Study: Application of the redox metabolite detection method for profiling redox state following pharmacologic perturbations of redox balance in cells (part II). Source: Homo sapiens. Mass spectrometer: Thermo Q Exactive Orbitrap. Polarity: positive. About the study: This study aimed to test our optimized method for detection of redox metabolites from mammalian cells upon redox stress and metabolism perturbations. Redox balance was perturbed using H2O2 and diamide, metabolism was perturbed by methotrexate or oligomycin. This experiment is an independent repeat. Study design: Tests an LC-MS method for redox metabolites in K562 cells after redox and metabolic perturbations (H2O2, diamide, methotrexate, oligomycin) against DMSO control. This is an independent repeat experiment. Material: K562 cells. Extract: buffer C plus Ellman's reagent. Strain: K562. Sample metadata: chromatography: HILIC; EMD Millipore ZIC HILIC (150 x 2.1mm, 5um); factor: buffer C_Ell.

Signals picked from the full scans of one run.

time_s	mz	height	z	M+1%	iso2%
444	170.092	3.0e7	1	8	-
444	250.050	1.5e6	1	9	-
444	350.977	1.1e6	1	15	15
446	182.081	5.5e7	1	10	-
446	165.054	1.6e7	1	8	-
446	136.076	1.1e7	1	12	-
446	123.044	4.5e6	1	7	-
446	234.077	3.2e6	1	8	5
446	204.063	3.2e6	1	10	-
446	192.108	3.0e6	-	-	-
446	147.044	2.8e6	1	9	-
446	119.049	2.4e6	1	9	-
446	206.102	1.6e6	1	9	-
446	226.045	1.1e6	-	-	-
446	188.101	1.0e6	-	-	-
448	229.154	1.7e6	1	10	-
453	146.081	1.5e6	1	5	-
462	162.112	1.6e8	1	8	1
464	160.133	8.9e6	1	8	2
466	146.117	2.4e7	1	7	-
468	144.102	2.1e6	1	8	7
468	810.131	1.2e6	1	26	11
470	385.128	1.3e6	1	13	-
472	175.107	7.2e6	1	8	-
472	197.089	2.7e6	-	-	-
475	198.089	2.0e6	1	7	-
475	213.123	1.0e6	1	11	-
477	203.052	1.8e7	1	6	1
477	166.053	5.5e6	1	5	5
477	170.092	5.1e6	-	-	-
477	124.087	2.1e6	-	-	-
477	104.070	1.8e6	1	4	-
477	180.086	1.5e6	1	7	-
477	232.042	1.4e6	-	-	-
477	214.032	1.2e6	-	-	-
479	173.092	2.5e6	1	8	-
479	188.035	2.4e6	1	4	-
490	168.077	1.1e6	1	7	-
492	170.092	4.0e6	-	-	-
494	205.068	1.8e7	1	6	1
494	247.057	1.2e6	1	7	-
501	319.004	8.1e7	1	11	9
501	340.986	1.2e7	1	11	9
501	637.002	7.9e6	1	25	18
501	170.092	4.3e6	-	-	-
501	300.994	4.0e6	1	11	9
501	356.960	1.6e6	1	11	14
501	323.012	1.5e6	1	6	8
501	658.984	1.4e6	1	28	22
503	247.139	3.1e6	1	9	-
503	680.965	1.3e6	1	27	18
503	148.097	1.2e6	-	-	-
505	229.118	5.3e6	1	11	-
507	237.108	1.7e6	-	-	-
507	253.102	1.0e6	1	8	-
509	74.096	4.6e6	-	-	-
509	183.086	4.6e6	1	8	-
509	276.195	3.3e6	1	19	-
509	149.023	2.9e6	1	7	-
509	239.138	1.8e6	-	-	-
509	364.062	1.1e6	1	14	-
509	314.084	1.1e6	-	-	-
509	205.118	1.1e6	1	10	-
509	401.214	1.0e6	-	-	-
509	165.076	1.0e6	-	-	-
509	362.968	1.0e6	1	11	-
511	174.040	8.3e6	1	7	-
511	192.050	7.8e6	1	7	1
511	210.061	4.9e6	1	8	-
511	338.341	1.5e6	1	24	-
511	225.071	1.4e6	-	-	-
511	717.059	1.3e6	-	-	-
511	196.073	1.2e6	-	-	-
511	146.045	1.1e6	-	-	-
511	208.045	1.1e6	-	-	-
513	212.095	5.0e7	1	7	4
513	198.097	4.7e7	1	7	-
513	180.086	1.6e7	1	6	-
513	145.049	5.3e6	-	-	-
513	162.076	2.9e6	1	7	-
513	274.091	2.9e6	1	12	-
513	85.028	2.9e6	-	-	-
513	713.065	2.8e6	1	8	82
513	127.039	2.6e6	-	-	-
513	711.068	2.5e6	1	9	-
513	226.128	2.4e6	-	-	-
513	163.060	2.2e6	-	-	-
513	338.049	2.1e6	-	-	-
513	340.046	1.9e6	-	-	-
513	114.055	1.7e6	-	-	-
513	190.034	1.6e6	-	-	-
513	709.071	1.2e6	-	-	-
513	336.052	1.0e6	-	-	-
513	144.065	1.0e6	-	-	-
513	97.028	1.0e6	-	-	-
516	203.052	6.6e7	1	6	1
516	383.115	5.2e6	1	13	-
516	74.060	4.4e6	-	-	-
516	184.073	4.2e6	1	4	-
516	194.102	3.8e6	1	8	-
516	244.079	2.4e6	-	-	-
516	176.092	2.1e6	-	-	-
516	263.073	1.7e6	-	-	-
516	204.043	1.4e6	-	-	-
516	202.068	1.2e6	-	-	-
518	120.065	5.1e7	1	5	-
518	102.055	7.1e6	1	4	-
518	232.042	5.6e6	1	6	-
518	132.066	4.1e6	-	-	-
518	234.076	2.1e6	-	-	-
518	391.101	1.8e6	-	-	-
518	375.198	1.7e6	1	14	-
518	310.112	1.6e6	-	-	-
518	332.094	1.5e6	-	-	-
518	214.032	1.4e6	-	-	-
518	219.134	1.3e6	-	-	-
518	230.027	1.0e6	-	-	-
520	156.077	7.7e7	1	7	-
520	146.165	1.3e7	-	-	-
520	441.162	7.7e6	1	22	-
520	110.071	5.1e6	-	-	-
520	165.088	3.0e6	-	-	-
520	178.058	1.4e6	-	-	-
520	251.123	1.2e6	-	-	-
522	280.091	1.2e7	1	11	-
522	258.121	1.3e6	-	-	-
524	132.077	1.1e9	-	-	-
524	258.109	3.1e8	1	9	1
524	90.055	2.9e7	-	-	-
524	114.066	8.7e6	-	-	-
524	104.107	1.7e6	-	-	-
526	389.179	1.7e7	1	15	-
526	515.212	4.6e6	1	20	-
526	132.059	1.3e6	-	-	-
526	132.094	1.1e6	-	-	-
526	290.134	1.1e6	-	-	-
528	133.080	6.2e7	1	2	-
528	90.055	3.9e7	1	3	-
528	263.146	3.5e7	1	8	-
528	133.074	1.6e7	1	4	-
528	132.071	9.6e6	-	-	-
528	134.081	6.1e6	-	-	-
528	74.096	4.1e6	-	-	-
528	132.116	2.9e6	-	-	-
528	115.050	1.7e6	-	-	-
528	612.169	1.1e6	-	-	-
531	132.082	5.4e6	-	-	-
531	132.084	4.3e6	-	-	-
531	132.036	2.9e6	-	-	-
531	132.086	1.9e6	-	-	-
533	343.164	1.6e6	-	-	-
535	132.067	8.8e7	1	6	1
535	86.060	4.0e6	-	-	-
535	114.055	1.8e6	-	-	-
537	129.066	2.3e7	1	6	-
537	141.999	4.0e6	-	-	-
537	194.102	1.6e6	-	-	-
537	123.988	1.5e6	-	-	-
537	309.128	1.4e6	-	-	-
537	147.168	1.1e6	-	-	-
539	156.077	7.6e7	1	7	-
539	203.052	1.9e7	1	8	-
539	110.071	5.7e6	1	8	-
539	165.088	4.2e6	-	-	-
539	355.067	4.1e6	1	14	4
539	230.095	2.9e6	1	13	-
539	297.057	2.7e6	1	11	8
539	232.042	2.1e6	-	-	-
539	129.139	1.7e6	-	-	-
539	176.092	1.2e6	-	-	-
539	234.077	1.0e6	-	-	-
541	348.070	6.6e6	1	11	-
541	301.126	5.2e6	1	10	-
541	325.126	3.3e6	1	13	-
541	192.039	2.5e6	-	-	-
541	72.081	1.4e6	-	-	-
541	298.115	1.0e6	-	-	-
543	170.057	9.2e7	1	4	1
543	229.118	1.6e7	1	11	-
543	339.107	1.1e7	1	8	-
543	398.168	3.0e6	-	-	-
546	146.092	5.9e6	-	-	-
546	316.126	2.6e6	-	-	-
546	686.097	1.3e6	1	21	-
548	664.115	3.6e7	1	24	6
548	332.561	1.1e7	2	28	-
548	169.058	3.1e6	-	-	-
548	124.087	1.6e6	-	-	-
548	73.790	1.1e6	-	-	-
550	126.022	2.1e7	-	-	-
550	110.027	5.7e6	-	-	-
550	123.055	4.0e6	1	6	-
550	542.068	1.6e6	1	21	-
552	147.076	4.5e8	1	6	1
552	130.050	3.4e8	1	5	-
552	101.071	5.2e6	-	-	-
552	171.076	1.2e6	-	-	-
554	84.044	1.9e7	1	5	-
554	148.073	3.2e6	1	7	-
554	147.081	2.0e6	-	-	-
556	130.054	1.8e6	-	-	-
556	131.047	1.1e6	-	-	-
556	147.084	1.1e6	-	-	-
558	126.022	1.0e8	1	2	4
558	251.036	7.0e6	1	5	9
558	141.018	5.6e6	-	-	-
558	501.066	2.1e6	-	-	-
558	376.051	1.1e6	-	-	-
561	361.182	3.1e6	1	17	-
561	508.104	1.5e6	-	-	-
561	626.079	1.4e6	1	15	-
561	74.024	1.3e6	-	-	-
561	134.058	1.1e6	-	-	-
563	133.061	1.3e8	1	5	1
563	90.055	3.9e7	1	4	1
563	87.055	1.2e7	1	4	-
563	116.034	9.2e6	1	6	-
563	129.018	3.0e6	-	-	-
563	773.075	1.8e6	1	23	30
563	398.032	1.1e6	-	-	-
563	88.039	1.1e6	-	-	-
565	104.070	1.2e7	-	-	-
565	86.060	2.0e6	-	-	-
565	155.042	1.9e6	1	5	-
565	523.048	1.2e6	1	16	20
567	90.055	4.2e7	1	3	-
567	177.039	3.0e7	1	6	1
567	141.018	7.5e6	-	-	-
567	194.066	3.1e6	1	7	-
567	148.004	1.9e6	-	-	-
567	95.013	1.8e6	-	-	-
569	333.085	1.1e8	1	11	4
569	104.070	2.6e7	1	4	-
569	199.021	1.8e7	1	6	-
569	227.113	9.5e6	1	11	-
569	87.044	5.3e6	-	-	-
569	86.060	4.8e6	1	4	-
569	118.086	3.3e6	1	5	-
569	537.041	2.0e6	1	16	13
569	204.043	1.2e6	-	-	-
569	120.065	1.0e6	-	-	-
571	355.067	4.5e6	-	-	-
571	74.096	3.6e6	-	-	-
573	399.143	4.6e7	1	15	3
573	106.050	7.4e6	-	-	-
573	298.096	2.3e6	-	-	-
573	250.093	1.3e6	-	-	-
576	538.134	1.4e6	-	-	-
578	206.055	5.7e6	-	-	-
578	216.063	4.5e6	-	-	-
578	76.039	3.0e6	-	-	-
578	516.151	1.6e6	-	-	-
578	184.055	1.1e6	-	-	-
580	389.120	2.8e6	-	-	-
580	395.160	1.8e6	-	-	-
580	184.098	1.1e6	-	-	-
582	184.064	1.3e7	-	-	-
582	550.205	1.2e7	1	17	-
582	125.000	6.0e6	-	-	-
582	339.107	5.7e6	1	11	-
582	427.105	2.3e6	-	-	-
582	733.270	1.4e6	-	-	-
582	104.107	1.3e6	-	-	-
582	582.209	1.1e6	-	-	-
584	184.073	1.8e9	1	5	1
584	367.138	3.3e8	1	11	2
584	185.070	5.9e6	-	-	-
584	102.055	4.9e6	-	-	-
584	156.042	1.9e6	-	-	-
584	98.984	1.7e6	-	-	-
584	86.096	1.4e6	-	-	-
584	572.187	1.0e6	-	-	-
586	148.060	1.2e8	1	6	1
586	184.066	1.2e7	-	-	-
586	84.044	6.0e6	-	-	-
586	176.055	3.5e6	-	-	-
586	158.045	1.1e6	-	-	-
588	184.086	2.8e6	-	-	-
588	184.045	1.4e6	-	-	-
591	184.083	6.1e6	-	-	-
591	176.103	3.4e6	-	-	-
591	159.076	2.4e6	-	-	-
593	688.133	1.1e7	1	32	12
593	710.116	1.7e6	-	-	-
595	505.068	1.7e8	1	20	8
595	262.050	6.3e6	1	5	-
595	162.076	1.3e6	-	-	-
597	134.045	7.8e6	1	5	-
597	156.077	6.3e6	-	-	-
597	306.074	4.2e6	1	12	5
597	132.077	4.0e6	-	-	-
597	74.096	2.8e6	-	-	-
597	173.021	1.8e6	-	-	-
597	258.109	1.2e6	-	-	-
599	527.051	2.7e6	1	20	12
601	130.050	4.4e6	-	-	-
603	428.036	4.5e6	1	10	-
603	489.114	1.3e6	1	20	-
606	716.104	3.2e6	1	28	14
606	114.066	2.4e6	1	5	-
606	105.110	1.4e6	-	-	-
608	212.043	1.2e8	1	5	1
608	395.108	1.1e7	1	10	2
608	132.077	8.9e6	1	3	-
608	634.113	4.2e6	1	14	-
608	276.118	1.7e6	-	-	-
608	213.040	1.3e6	-	-	-
610	423.078	2.2e7	1	9	2
610	819.123	2.1e6	1	27	7
610	445.060	1.2e6	-	-	-
612	104.107	3.6e7	1	6	-
612	608.088	1.1e7	1	21	5
612	204.086	4.8e6	1	9	-
612	245.113	2.4e6	1	13	-
612	138.055	1.5e6	1	9	-
612	184.083	1.0e6	-	-	-
612	615.153	1.0e6	1	24	-
614	114.091	2.2e6	-	-	-
616	156.077	4.3e6	-	-	-
616	630.070	1.4e6	1	18	-
619	104.107	3.4e7	1	0	-
619	131.118	3.0e6	-	-	-
625	231.097	1.2e6	1	12	-
627	146.165	7.3e6	1	8	-
627	156.077	6.5e6	1	7	-
629	265.111	1.5e7	1	12	4
629	122.071	2.7e6	1	6	-
629	144.048	1.1e6	-	-	-
638	204.086	1.2e6	1	8	-
640	276.195	3.1e6	1	19	-
640	416.860	1.1e6	-	-	-
645	335.073	2.1e6	1	11	-
647	223.074	1.3e7	1	7	5
647	74.096	3.3e6	-	-	-
647	136.062	1.1e6	-	-	-
649	279.047	7.5e6	1	7	2
649	198.097	5.4e6	1	7	-
649	156.077	3.4e6	-	-	-
649	283.018	1.9e6	1	7	-
649	98.984	1.2e6	-	-	-
649	147.076	1.1e6	-	-	-
651	203.052	2.0e7	1	6	1
651	383.115	2.3e6	1	14	-
651	243.026	2.2e6	1	8	-
651	244.079	1.6e6	-	-	-
655	397.164	1.1e6	-	-	-
658	212.095	2.2e7	1	8	4
658	136.062	3.9e6	1	7	-
658	348.070	1.7e6	1	10	-
658	428.036	1.6e6	1	12	-
658	627.948	1.0e6	1	28	18
660	508.002	5.2e7	1	12	3
660	529.969	4.7e6	1	28	16
660	570.998	1.6e6	1	28	18
660	337.171	1.2e6	1	11	-
666	405.009	7.6e6	1	9	3
666	584.088	3.4e6	1	17	5
666	422.035	2.6e6	1	10	2
668	291.129	3.9e6	1	9	-
673	175.144	1.8e6	1	9	-
675	188.175	1.1e6	1	9	-
679	305.097	8.9e6	1	11	2
679	427.094	6.1e6	1	15	8
679	350.155	5.7e6	1	13	2
679	283.018	1.6e6	1	8	-
679	225.015	1.2e6	1	8	-
679	127.039	1.1e6	1	6	-
681	375.114	3.3e6	1	14	3
681	148.060	2.4e6	1	6	-
681	327.079	1.9e6	1	13	-
686	203.150	6.9e6	1	9	-
686	242.641	3.6e6	2	26	-
686	277.102	2.2e6	1	10	-
710	613.158	7.9e6	1	24	9
710	146.165	2.1e6	1	7	-
710	635.140	1.6e6	1	25	8
712	307.082	2.5e6	2	23	-
721	263.087	2.1e6	1	12	-
723	506.944	1.3e6	1	24	19
723	249.071	1.0e6	1	9	-
725	484.975	9.6e6	1	11	3
725	502.002	5.8e6	1	10	3
727	506.957	1.3e6	1	10	-
732	322.992	4.6e6	1	7	2
732	341.002	2.2e6	1	8	2
732	210.061	1.6e6	1	6	-
734	362.984	1.6e6	1	6	-
736	189.159	4.8e6	1	10	-
738	215.016	1.7e6	1	6	-
743	483.991	3.5e6	1	11	3
743	709.933	1.1e6	-	-	-
751	116.071	4.8e6	1	6	-
751	133.097	3.8e6	1	6	-
751	115.087	1.5e6	1	5	-
766	243.965	1.5e6	1	8	4
771	161.128	4.2e6	1	8	-
782	405.009	1.3e6	1	10	-
784	523.997	2.3e6	1	11	3
799	147.113	2.0e6	-	-	-
801	129.138	1.0e6	-	-	-
